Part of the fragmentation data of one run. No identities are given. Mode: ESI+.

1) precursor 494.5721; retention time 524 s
49.0278 (4),
206.0193 (4),
222.1666 (3),
223.1436 (4),
231.2005 (3),
244.2903 (4),
251.2289 (3),
263.2415 (5),
268.0728 (3),
295.2568 (4),
298.1124 (3),
302.2294 (3),
321.1874 (4),
361.2681 (4),
395.4026 (4),
430.6562 (5),
437.4104 (3),
480.1682 (3),
491.7857 (3),
492.5142 (3),
492.5716 (4),
494.5664 (100)

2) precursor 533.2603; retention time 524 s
100.0713 (6),
105.0677 (6),
279.2276 (13),
292.9462 (6),
304.2568 (6),
381.9255 (6),
404.8253 (6),
458.9344 (6),
460.2576 (7),
472.2422 (6),
472.2789 (5),
474.2484 (6),
486.1983 (14),
487.2472 (10),
500.2241 (15),
501.2228 (7),
505.2512 (12),
515.2437 (57),
515.2877 (8),
516.2432 (14),
531.2386 (6),
533.2560 (100)

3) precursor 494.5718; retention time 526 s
121.1023 (4),
146.0975 (4),
174.1126 (4),
179.1486 (5),
179.1750 (4),
203.1840 (3),
217.1230 (3),
225.9560 (4),
246.2384 (4),
263.2364 (11),
264.2351 (4),
270.3075 (4),
277.1750 (4),
338.4080 (5),
373.1938 (4),
431.5241 (3),
450.1388 (4),
476.7293 (5),
489.7930 (3),
491.3288 (4),
492.4526 (3),
494.5666 (100)

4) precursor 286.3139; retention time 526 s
87.9364 (10),
97.0092 (7),
101.9496 (9),
106.0861 (7),
116.0551 (7),
135.1174 (9),
137.0980 (8),
158.8428 (9),
199.1447 (8),
224.7789 (10),
257.2392 (8),
284.2987 (15),
286.3110 (100)

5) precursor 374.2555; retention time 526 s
62.9993 (10),
91.0580 (8),
97.0994 (12),
99.0229 (10),
105.0718 (10),
106.0615 (11),
114.0336 (8),
115.0410 (10),
120.0816 (8),
131.0858 (8),
140.0506 (8),
225.8842 (10),
228.9365 (9),
230.7589 (8),
261.1707 (8),
270.1362 (8),
283.0574 (9),
284.2674 (10),
304.2465 (8),
348.9004 (9),
371.1436 (9),
374.2505 (100)

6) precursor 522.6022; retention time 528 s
161.8218 (62),
179.1063 (63),
180.0825 (100),
250.8889 (68),
270.3197 (57),
270.9616 (67),
345.2747 (68),
352.3518 (68),
376.2280 (67),
389.1557 (82),
437.1798 (68),
438.1817 (77),
458.1555 (93),
463.3416 (60),
465.8082 (78),
481.3780 (78),
508.8402 (87),
517.9537 (68),
519.5584 (67),
520.3597 (48),
520.7022 (72),
520.8021 (82)

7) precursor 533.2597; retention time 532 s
421.9780 (8),
447.2170 (9),
456.2362 (16),
462.2108 (11),
471.1721 (12),
471.2677 (12),
476.2227 (9),
477.2268 (9),
477.2651 (8),
485.2130 (8),
486.1959 (10),
487.2458 (10),
489.2319 (21),
500.2129 (9),
501.2245 (12),
505.2611 (10),
514.9894 (9),
515.2427 (99),
516.2483 (40),
517.2490 (17),
518.2161 (9),
533.2527 (100)

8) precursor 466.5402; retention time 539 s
121.0955 (5),
170.9128 (4),
197.1162 (4),
214.2466 (4),
225.0233 (4),
233.1440 (4),
241.2696 (4),
242.2816 (4),
251.1087 (4),
270.3190 (4),
283.9919 (4),
300.1084 (5),
304.9477 (4),
305.9981 (4),
357.2089 (5),
374.3553 (4),
377.3107 (4),
386.0394 (4),
413.0470 (4),
436.9064 (5),
438.7387 (5),
466.5344 (100)

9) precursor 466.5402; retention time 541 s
169.0060 (5),
208.9952 (4),
226.9503 (4),
235.9363 (4),
242.2862 (5),
250.0757 (5),
256.3015 (5),
270.9775 (4),
445.7497 (4),
450.8442 (5),
458.2356 (4),
463.1994 (4),
464.3909 (4),
466.5352 (100)

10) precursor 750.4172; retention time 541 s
123.0461 (11),
158.9707 (10),
173.1292 (9),
325.1121 (8),
325.2270 (8),
327.2208 (15),
373.2515 (8),
393.3435 (12),
394.3546 (11),
453.2730 (9),
466.0092 (8),
466.5292 (10),
480.2032 (9),
620.3185 (9),
694.3495 (8),
709.3051 (13),
709.3771 (100),
710.3781 (61),
711.3707 (30),
712.3786 (8),
713.3952 (9),
731.9034 (8)

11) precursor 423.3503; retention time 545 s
105.0657 (66),
123.1168 (75),
145.1000 (66),
157.1667 (88),
167.0814 (66),
172.1198 (85),
177.8643 (75),
186.0492 (71),
189.0390 (75),
223.0426 (66),
226.9503 (92),
289.2078 (75),
296.2015 (68),
310.3167 (75),
313.2018 (66),
342.1158 (75),
344.1582 (90),
345.0966 (76),
346.0882 (83),
381.1986 (85),
408.4051 (100),
421.3591 (75)

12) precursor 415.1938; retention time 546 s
109.0647 (9),
116.0517 (9),
130.1621 (6),
137.0770 (6),
145.0948 (7),
169.1044 (8),
172.1181 (13),
204.0899 (7),
219.1806 (7),
242.1982 (6),
243.0724 (7),
300.1432 (9),
301.2165 (6),
309.2624 (6),
318.1557 (8),
331.1760 (9),
339.1699 (6),
366.2102 (7),
371.1614 (6),
412.3699 (7),
413.3550 (10),
415.1894 (100)

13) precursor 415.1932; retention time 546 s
107.0847 (6),
116.0557 (22),
158.9683 (7),
159.1164 (5),
172.1154 (23),
173.1195 (8),
173.1397 (8),
174.1152 (7),
175.9927 (6),
176.1116 (6),
253.1981 (6),
295.1954 (7),
319.1648 (7),
320.3000 (7),
339.2249 (6),
355.2937 (7),
371.1498 (7),
381.4203 (7),
402.8498 (6),
413.2257 (6),
413.2810 (12),
415.1898 (100)

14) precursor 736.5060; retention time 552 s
105.0678 (8),
108.0735 (8),
133.9840 (8),
173.1293 (8),
175.9558 (14),
178.1671 (10),
200.1660 (10),
204.1099 (8),
235.1208 (8),
237.2312 (8),
262.9266 (9),
352.8820 (9),
494.5571 (18),
563.3394 (9),
612.4083 (8),
650.2994 (10),
672.2542 (11),
700.4763 (12),
702.8696 (9),
708.8234 (8),
733.5360 (17),
736.4957 (100)

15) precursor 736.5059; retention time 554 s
76.0396 (64),
147.0816 (73),
159.0083 (69),
200.1569 (83),
208.1242 (69),
227.0972 (71),
288.2000 (100),
306.2109 (69),
327.9243 (91),
330.2312 (86),
409.2339 (80),
437.1898 (80),
441.1394 (71),
479.7539 (69),
481.1586 (73),
494.5593 (75),
560.1597 (88),
597.7994 (75),
615.4603 (71),
657.7145 (78),
665.4175 (76),
686.9518 (66)

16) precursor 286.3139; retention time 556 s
47.9440 (37),
120.0488 (30),
192.1960 (32),
202.0959 (34),
213.8944 (43),
226.0725 (32),
227.0371 (31),
230.1575 (32),
266.2542 (26),
284.2939 (100),
284.3295 (76)

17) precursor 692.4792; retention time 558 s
92.0579 (4),
110.1086 (4),
157.1194 (3),
226.0070 (3),
266.1832 (3),
277.1719 (4),
316.7801 (5),
355.2564 (4),
358.3109 (3),
358.4332 (4),
365.0308 (5),
430.9251 (6),
519.3356 (3),
520.0433 (4),
613.5024 (4),
644.6582 (4),
659.6306 (4),
686.5406 (4),
689.3229 (3),
689.5110 (3),
690.3526 (4),
692.4689 (100)

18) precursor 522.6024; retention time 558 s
156.1331 (5),
211.1906 (5),
222.0749 (5),
242.2821 (5),
266.1475 (5),
270.2934 (6),
271.3317 (4),
311.1660 (4),
318.9374 (5),
363.7998 (5),
373.2364 (5),
398.2296 (5),
429.1175 (5),
430.0621 (5),
431.3466 (5),
432.7863 (5),
448.3758 (4),
479.3578 (4),
506.5437 (5),
509.3785 (5),
520.5889 (12),
522.5975 (100)

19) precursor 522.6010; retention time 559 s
138.0993 (4),
166.0897 (4),
208.0781 (5),
235.1387 (4),
270.3104 (19),
283.1071 (4),
284.2972 (5),
291.1161 (6),
357.2240 (4),
358.2893 (5),
371.1737 (4),
399.1030 (4),
428.2718 (4),
446.8253 (4),
451.0506 (4),
476.2290 (4),
512.3779 (4),
518.7541 (4),
519.8334 (4),
520.4099 (4),
520.5696 (7),
522.5952 (100)

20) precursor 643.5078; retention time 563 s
111.0419 (28),
145.1067 (24),
200.1639 (100),
201.1708 (22),
202.1741 (24),
224.1287 (25),
271.1871 (21),
280.2949 (21),
284.2606 (22),
289.0148 (22),
291.1062 (20),
333.2072 (21),
369.1485 (21),
433.1999 (21),
503.3326 (22),
549.3503 (21),
584.3629 (20),
594.6661 (22),
626.4666 (50),
626.5248 (21),
627.4556 (30),
628.4691 (28)

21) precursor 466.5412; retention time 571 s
146.0547 (48),
185.1563 (56),
190.9998 (51),
206.9536 (50),
214.2614 (58),
240.2684 (43),
242.2831 (100),
259.1920 (43),
270.3084 (64),
272.3147 (45),
283.0594 (55),
284.0011 (59),
309.7617 (68),
318.1899 (42),
336.0346 (44),
352.9551 (42),
393.2747 (44),
415.2856 (52),
428.0033 (58),
440.9454 (58),
453.2118 (56),
457.9993 (44)

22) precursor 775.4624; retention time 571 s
125.0004 (49),
158.9635 (52),
163.1044 (57),
184.0811 (62),
207.0653 (51),
226.9524 (90),
231.0634 (58),
242.9225 (59),
326.1522 (53),
336.2224 (54),
400.2199 (61),
400.2676 (51),
415.0788 (51),
418.2516 (49),
432.1993 (59),
466.5264 (100),
638.9274 (48),
691.6675 (55),
721.4601 (50),
732.3526 (49),
772.6063 (52),
773.5825 (52)

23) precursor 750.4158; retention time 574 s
158.9708 (8),
223.0962 (5),
227.1514 (5),
277.1652 (6),
308.9336 (6),
453.7903 (6),
463.2082 (5),
466.5315 (7),
494.5484 (5),
494.5927 (6),
668.9970 (6),
683.4828 (5),
693.3481 (11),
694.3465 (5),
708.4049 (5),
709.3816 (100),
709.7298 (5),
710.3818 (41),
711.3835 (47),
711.6080 (6),
712.3876 (10),
713.3827 (7)

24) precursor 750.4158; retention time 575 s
216.0747 (7),
226.9509 (13),
264.1351 (6),
306.9327 (6),
324.8398 (5),
351.3176 (5),
354.2183 (6),
362.9340 (6),
423.3179 (5),
431.1030 (5),
441.2948 (5),
604.7302 (5),
693.3528 (9),
695.3634 (11),
696.3483 (5),
707.1506 (5),
709.3853 (100),
710.3831 (38),
711.3848 (62),
712.3857 (22),
714.3792 (6),
747.7216 (5)

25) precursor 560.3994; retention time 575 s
150.1218 (81),
166.0901 (60),
167.0893 (76),
183.0026 (70),
185.0924 (58),
193.1221 (72),
204.0134 (60),
255.1434 (100),
262.2270 (82),
308.8989 (73),
313.2480 (57),
322.9201 (67),
326.1792 (72),
343.2325 (69),
355.2378 (60),
448.2749 (64),
489.2256 (64),
512.7532 (57),
538.5871 (58),
551.3869 (57),
557.3427 (78),
557.9818 (100)

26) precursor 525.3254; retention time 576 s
123.0948 (3),
184.8839 (4),
191.1741 (3),
222.1550 (4),
223.0923 (10),
239.1634 (3),
270.3131 (10),
285.8503 (4),
350.7916 (4),
354.2181 (3),
369.2790 (3),
377.1646 (3),
380.2204 (4),
437.3358 (3),
448.8142 (3),
486.3155 (3),
521.0105 (4),
521.5330 (3),
522.5973 (69),
523.5988 (28),
523.6779 (4),
525.3187 (100)

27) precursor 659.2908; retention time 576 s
230.1428 (6),
252.8733 (5),
280.1853 (5),
313.2372 (7),
374.2752 (5),
383.8848 (6),
484.2374 (5),
495.2126 (5),
526.1865 (9),
537.2449 (8),
556.2763 (7),
583.2805 (8),
584.2818 (6),
597.8683 (5),
599.2634 (15),
600.2730 (8),
601.2715 (7),
609.2423 (5),
628.2715 (6),
641.2658 (8),
657.4014 (5),
659.2821 (100)

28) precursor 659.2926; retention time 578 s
230.1998 (2),
500.2142 (2),
526.1731 (2),
537.2230 (6),
538.2338 (4),
539.2100 (4),
555.2749 (3),
559.2595 (3),
583.2744 (3),
584.2635 (4),
596.2285 (2),
599.2634 (14),
600.2667 (11),
601.2289 (2),
601.2770 (5),
609.2405 (2),
615.2898 (2),
627.2592 (7),
628.2623 (4),
641.2689 (4),
642.2711 (3),
659.2841 (100)

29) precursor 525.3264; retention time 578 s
111.1236 (4),
177.1191 (4),
188.9103 (4),
231.1671 (4),
269.9496 (6),
270.2996 (4),
271.3181 (5),
271.7576 (4),
295.1096 (5),
318.8872 (5),
349.2793 (8),
350.2881 (4),
372.0525 (5),
387.7700 (4),
437.2520 (4),
437.3218 (5),
438.3302 (5),
522.3135 (5),
522.3854 (4),
522.5972 (100),
523.6016 (42),
525.3195 (34)

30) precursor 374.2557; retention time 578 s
52.9292 (8),
107.0826 (8),
131.9025 (13),
137.0769 (11),
140.0733 (11),
152.0516 (9),
157.0992 (10),
175.0486 (9),
195.0985 (11),
203.1753 (11),
226.1833 (10),
226.9501 (19),
260.8843 (9),
261.1737 (9),
262.8972 (9),
278.0867 (9),
288.1864 (9),
290.2103 (9),
307.0053 (9),
341.2179 (8),
342.2198 (15),
374.2532 (100)

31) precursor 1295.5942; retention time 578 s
430.9133 (6),
519.2305 (7),
602.8608 (6),
619.2962 (18),
627.2534 (8),
630.4662 (7),
637.2153 (7),
637.2941 (14),
638.0043 (9),
639.3141 (8),
659.1135 (6),
659.2829 (100),
659.8444 (7),
660.2917 (41),
661.2870 (22),
693.4926 (6),
781.2796 (10),
973.6245 (6),
1131.5391 (6),
1158.1985 (6),
1187.0739 (6),
1290.5333 (7)

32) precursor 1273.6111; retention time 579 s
111.1196 (4),
327.9066 (5),
362.9348 (5),
453.2818 (4),
485.8328 (5),
540.2462 (4),
552.2421 (6),
559.2603 (7),
560.2545 (5),
589.6918 (4),
619.2964 (28),
620.3000 (11),
621.2878 (7),
637.1711 (4),
637.3037 (100),
638.3093 (41),
639.3160 (20),
639.3903 (4),
659.2915 (11),
674.8629 (5),
682.2712 (6),
703.2446 (4)

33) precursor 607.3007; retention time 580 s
90.9783 (14),
195.0876 (16),
243.8956 (15),
403.2655 (14),
446.2095 (14),
447.2200 (15),
459.2199 (22),
460.2175 (19),
461.2360 (36),
462.2329 (20),
473.1990 (13),
484.2067 (14),
487.2404 (17),
501.2542 (14),
539.3785 (21),
547.2716 (100),
548.2681 (61),
578.2672 (17),
602.2852 (21),
604.4137 (27),
605.4254 (16),
605.5229 (14)

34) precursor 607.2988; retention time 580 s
263.1202 (4),
447.2191 (4),
448.2419 (6),
459.2150 (3),
460.2293 (7),
461.2231 (6),
462.2512 (6),
474.2383 (3),
488.2477 (6),
492.2573 (3),
519.2300 (7),
533.2609 (4),
547.2670 (38),
548.2747 (23),
549.2805 (8),
575.2661 (3),
576.3904 (7),
578.2483 (3),
579.3143 (4),
604.4146 (5),
605.4191 (4),
607.2906 (100)

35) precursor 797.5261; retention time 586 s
105.0717 (6),
165.1344 (8),
184.0708 (6),
186.1304 (8),
191.1847 (6),
219.1745 (13),
226.9523 (10),
237.1420 (6),
273.1898 (7),
317.9105 (7),
320.8654 (6),
329.2480 (9),
341.1149 (7),
389.2881 (6),
409.2377 (11),
411.2492 (6),
465.2143 (6),
487.4389 (6),
494.5344 (6),
626.4148 (6),
793.5416 (8),
797.5163 (100)

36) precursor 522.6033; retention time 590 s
165.0160 (36),
191.0959 (36),
223.0890 (36),
239.1773 (38),
252.8803 (41),
269.9647 (41),
270.3189 (100),
271.3251 (55),
291.8965 (43),
321.8802 (37),
360.8545 (33),
398.7198 (41),
403.6988 (33),
417.7343 (36),
458.7231 (39),
459.2476 (36),
488.3291 (50),
492.7325 (41),
502.3344 (47),
520.1808 (41),
520.4805 (35),
520.5777 (50)

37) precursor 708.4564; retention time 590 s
146.0352 (10),
173.1413 (11),
205.9925 (10),
211.1517 (10),
213.0908 (10),
216.1526 (15),
217.1468 (16),
227.1163 (11),
233.1097 (10),
278.7496 (11),
346.3752 (12),
413.9357 (13),
425.0636 (13),
447.6822 (13),
467.5323 (16),
493.3135 (100),
494.3119 (18),
495.3008 (12),
519.3283 (68),
520.3348 (32),
521.3406 (11),
706.0508 (11)

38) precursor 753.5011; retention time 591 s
157.0660 (5),
158.9674 (5),
212.1158 (6),
227.9486 (6),
269.8666 (6),
282.1826 (6),
537.3464 (6),
558.4342 (6),
574.3625 (7),
653.3041 (5),
693.3598 (8),
694.3450 (5),
706.7861 (6),
709.3749 (100),
710.1286 (6),
710.3799 (52),
710.7048 (8),
711.3723 (56),
711.5075 (6),
712.3738 (35),
744.3246 (6),
751.5200 (6)

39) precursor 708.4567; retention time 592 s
117.0409 (21),
183.0744 (22),
189.1287 (23),
216.1383 (21),
217.1483 (62),
260.9768 (26),
306.8929 (24),
329.0451 (22),
359.2650 (23),
413.2566 (31),
493.3087 (100),
494.3228 (24),
495.3191 (42),
509.3630 (26),
519.3254 (95),
520.3278 (67),
521.3336 (22),
599.0928 (23),
606.4219 (26),
638.4801 (24),
688.1136 (23),
705.4939 (43)

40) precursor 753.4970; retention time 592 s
107.0493 (5),
173.1286 (5),
182.1251 (6),
220.1652 (5),
226.9515 (7),
264.2245 (5),
404.9242 (5),
466.5621 (5),
534.2057 (4),
557.2603 (6),
653.3152 (5),
693.3282 (6),
694.3429 (7),
695.3491 (6),
697.3273 (5),
709.3765 (62),
710.3815 (54),
711.3801 (70),
712.3780 (33),
713.3785 (17),
732.4557 (5),
753.4896 (100)

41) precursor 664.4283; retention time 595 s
145.0972 (3),
216.1408 (5),
217.1438 (6),
226.9548 (3),
245.1310 (4),
305.1637 (2),
329.2480 (5),
405.0338 (3),
418.4489 (2),
449.2876 (55),
450.2917 (19),
451.3027 (5),
475.3031 (29),
476.3042 (16),
477.3106 (5),
511.3387 (4),
579.2957 (2),
601.1036 (2),
604.7296 (3),
661.4637 (4),
662.4554 (4),
664.4222 (100)

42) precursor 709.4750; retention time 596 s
135.1198 (77),
174.1416 (51),
179.0848 (51),
211.0894 (65),
220.1779 (60),
226.9538 (57),
252.1701 (66),
252.2839 (54),
273.1903 (55),
298.3292 (58),
307.1906 (61),
339.8889 (65),
448.2536 (67),
490.8598 (57),
493.3266 (100),
519.3310 (66),
537.9542 (58),
556.3392 (57),
575.7979 (52),
642.4064 (59),
706.4941 (89),
707.4737 (100)

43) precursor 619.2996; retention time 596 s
133.1009 (47),
151.0791 (39),
217.1525 (38),
252.8722 (40),
291.1845 (39),
400.2852 (43),
449.2802 (40),
466.8090 (52),
470.0741 (40),
471.1102 (42),
481.1984 (41),
485.2258 (55),
487.2480 (100),
489.2589 (50),
504.2426 (52),
532.2961 (39),
559.2699 (47),
560.2684 (79),
591.2563 (75),
592.2686 (40),
608.0673 (52),
617.4373 (56)

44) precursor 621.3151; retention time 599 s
433.2437 (3),
447.2155 (5),
448.2278 (4),
460.2221 (6),
461.2286 (7),
462.2374 (3),
487.2432 (4),
491.2068 (3),
492.2395 (3),
533.2570 (6),
534.2709 (3),
535.2579 (3),
561.2854 (41),
562.2869 (18),
563.2933 (5),
575.2630 (3),
592.2444 (3),
593.2817 (7),
594.2747 (7),
618.4690 (3),
619.2965 (3),
621.3073 (100)

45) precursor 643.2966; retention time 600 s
74.0552 (3),
107.9619 (3),
141.0646 (4),
216.1448 (10),
237.1609 (3),
290.2108 (3),
351.9893 (3),
355.2377 (3),
395.3120 (3),
463.1913 (3),
469.2030 (6),
483.2133 (3),
518.3248 (3),
527.2162 (3),
539.2537 (4),
540.2563 (4),
561.4329 (3),
562.4378 (3),
587.3311 (3),
611.6307 (3),
612.2825 (4),
643.2878 (100)

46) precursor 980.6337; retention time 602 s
184.8867 (6),
213.1621 (6),
226.9583 (7),
242.9147 (6),
309.2783 (6),
343.7195 (6),
362.9398 (7),
363.1058 (6),
374.7609 (6),
413.2733 (8),
483.1742 (6),
503.3868 (6),
512.8030 (6),
540.3577 (6),
588.3959 (10),
596.6869 (6),
642.3213 (6),
643.2917 (100),
644.2906 (45),
645.3008 (11),
646.3145 (7),
978.6210 (8)

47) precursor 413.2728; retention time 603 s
105.0717 (1),
109.1036 (1),
157.1017 (1),
187.0113 (1),
189.0166 (2),
225.1369 (1),
226.8723 (1),
251.7622 (1),
279.9551 (1),
301.1411 (11),
302.1582 (1),
308.2585 (1),
339.3530 (1),
360.3145 (1),
390.1801 (1),
394.3881 (1),
395.3661 (1),
409.8018 (1),
410.4758 (1),
411.2995 (1),
411.4813 (1),
413.2670 (100)

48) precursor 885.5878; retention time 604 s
202.9938 (2),
301.1396 (4),
370.8175 (2),
378.2588 (2),
384.4148 (2),
409.2399 (2),
411.3018 (2),
413.2659 (34),
414.2675 (11),
415.2728 (5),
484.8151 (2),
493.3448 (2),
494.5643 (16),
495.2997 (100),
495.3855 (3),
495.5684 (8),
496.3041 (41),
497.3047 (6),
513.3220 (2),
549.2353 (2),
885.5762 (12)

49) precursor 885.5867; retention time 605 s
223.1049 (6),
226.9507 (5),
301.1446 (6),
410.4766 (8),
413.2639 (33),
414.2724 (15),
415.2691 (8),
421.3929 (5),
430.9074 (8),
467.8580 (5),
469.6894 (6),
486.5298 (6),
494.5648 (49),
495.3007 (100),
495.5707 (21),
496.3004 (29),
496.5725 (5),
497.2997 (7),
522.6417 (6),
546.4012 (7),
551.5867 (5),
593.2627 (5)

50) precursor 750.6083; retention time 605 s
158.9658 (2),
301.1387 (8),
361.3149 (2),
413.2672 (100),
414.2695 (15),
415.2720 (6),
653.3335 (3),
693.3463 (4),
709.3759 (50),
710.3864 (17),
711.3802 (15),
712.3839 (12),
713.3831 (3),
747.0072 (2)

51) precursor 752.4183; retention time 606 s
386.9392 (6),
413.2644 (33),
414.2711 (14),
447.1618 (5),
466.5155 (5),
476.4200 (5),
477.3140 (9),
495.8139 (6),
500.3711 (6),
521.2545 (6),
653.3055 (6),
693.3441 (9),
694.3297 (6),
695.3520 (7),
703.6704 (5),
708.7122 (5),
709.3787 (100),
710.3804 (55),
711.3780 (55),
712.3769 (22),
713.3777 (6),
749.5118 (6)

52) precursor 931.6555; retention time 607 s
130.1550 (3),
159.0935 (4),
174.1333 (3),
223.0927 (16),
227.1046 (4),
243.9323 (3),
321.7828 (3),
321.8685 (3),
362.9377 (3),
363.2605 (8),
388.8463 (4),
414.2707 (3),
420.3473 (3),
451.3887 (3),
473.8084 (3),
477.3181 (100),
478.3223 (35),
479.3207 (10),
480.5467 (6),
611.2845 (3),
751.2772 (4),
919.5011 (3)

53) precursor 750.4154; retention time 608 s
97.0640 (5),
137.1328 (5),
157.9785 (4),
174.1466 (4),
333.0580 (5),
413.2674 (17),
414.2650 (7),
442.8672 (5),
653.3140 (6),
665.2025 (5),
693.3473 (5),
694.3267 (5),
695.3224 (5),
709.2529 (4),
709.3804 (100),
709.5115 (5),
710.3815 (46),
711.3796 (67),
712.3835 (37),
713.3906 (5),
747.6329 (5),
748.4152 (5)

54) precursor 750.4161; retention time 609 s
135.0065 (4),
186.1307 (4),
215.1423 (4),
294.9459 (4),
307.7279 (4),
361.2343 (4),
397.0191 (4),
409.2262 (6),
413.2646 (6),
414.2698 (8),
643.2338 (5),
653.3196 (5),
693.3284 (5),
693.3665 (4),
696.3549 (5),
709.2315 (5),
709.3790 (100),
710.3848 (45),
711.3786 (44),
712.3832 (16),
713.3884 (5),
746.7200 (4)

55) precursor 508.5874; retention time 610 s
139.0765 (8),
166.0899 (8),
221.1445 (8),
232.1245 (8),
249.7580 (8),
253.0810 (8),
288.9237 (8),
291.0079 (8),
350.7802 (8),
370.9136 (8),
371.1436 (8),
371.1743 (8),
371.2011 (8),
392.7793 (8),
395.7115 (8),
423.9178 (8),
443.3118 (8),
447.9079 (8),
495.4692 (9),
506.4708 (10),
506.5541 (8),
508.5809 (100)

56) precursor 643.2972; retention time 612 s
105.0818 (72),
106.9157 (78),
123.9527 (69),
149.1281 (54),
158.9680 (100),
162.9142 (64),
200.8613 (56),
257.7561 (64),
309.2758 (56),
334.3048 (55),
335.3063 (76),
354.2285 (62),
356.1264 (63),
369.1825 (85),
384.2584 (70),
442.2767 (63),
470.1551 (55),
528.1933 (72),
599.4495 (55),
617.6884 (60),
640.5955 (62),
641.3750 (86)

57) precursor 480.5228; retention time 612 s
105.0716 (7),
110.0603 (9),
122.0963 (7),
168.0937 (8),
223.1850 (8),
226.2579 (7),
228.2314 (16),
229.2735 (7),
256.2623 (26),
257.2726 (16),
258.2765 (7),
263.1262 (7),
286.3007 (7),
308.2967 (7),
327.3583 (9),
413.2747 (10),
441.1264 (8),
473.2456 (7),
477.3142 (34),
478.3176 (25),
480.5199 (100),
480.5298 (84)

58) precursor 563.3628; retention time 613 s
80.9998 (22),
107.0867 (22),
133.0318 (23),
147.1202 (22),
180.0927 (41),
195.0473 (24),
217.8419 (18),
223.0984 (58),
225.1040 (19),
226.9599 (53),
259.2474 (26),
309.1333 (100),
312.2004 (44),
314.1647 (20),
362.9255 (30),
449.2984 (20),
466.5363 (31),
466.7351 (21),
503.3676 (20),
511.2885 (19),
561.3387 (19),
561.4476 (49)

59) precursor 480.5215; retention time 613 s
111.1173 (7),
155.9985 (9),
224.1018 (7),
237.0623 (9),
246.1288 (8),
256.2607 (44),
262.1007 (8),
274.7117 (8),
284.3074 (7),
299.9258 (8),
310.6987 (7),
316.7760 (7),
333.8721 (7),
353.1433 (7),
355.3721 (8),
366.9224 (10),
393.2979 (7),
477.3218 (20),
477.4052 (8),
478.3205 (22),
478.3788 (9),
480.5151 (100)

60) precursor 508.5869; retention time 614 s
163.0950 (9),
172.1095 (9),
174.0497 (10),
183.0213 (9),
186.1199 (9),
239.1603 (10),
240.2850 (12),
256.2996 (8),
277.8549 (10),
306.8872 (8),
347.1481 (8),
364.3087 (10),
367.6859 (9),
371.1698 (15),
384.0369 (13),
413.2744 (9),
474.2993 (9),
491.4155 (10),
506.3220 (11),
506.4681 (21),
506.5647 (14),
508.5817 (100)

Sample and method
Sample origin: Cyanobacteria
Mass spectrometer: maXis
Study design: A collection of cyanobacterial samples (plate 31) analysed by LC-MS/MS on a maXis instrument for GNPS molecular networking. Runs are fractions or extracts of different cyanobacterial strains, with no designed comparison between conditions.
Method: maXis instrument
Study: Cyanobacterial collection Plate31
Accession: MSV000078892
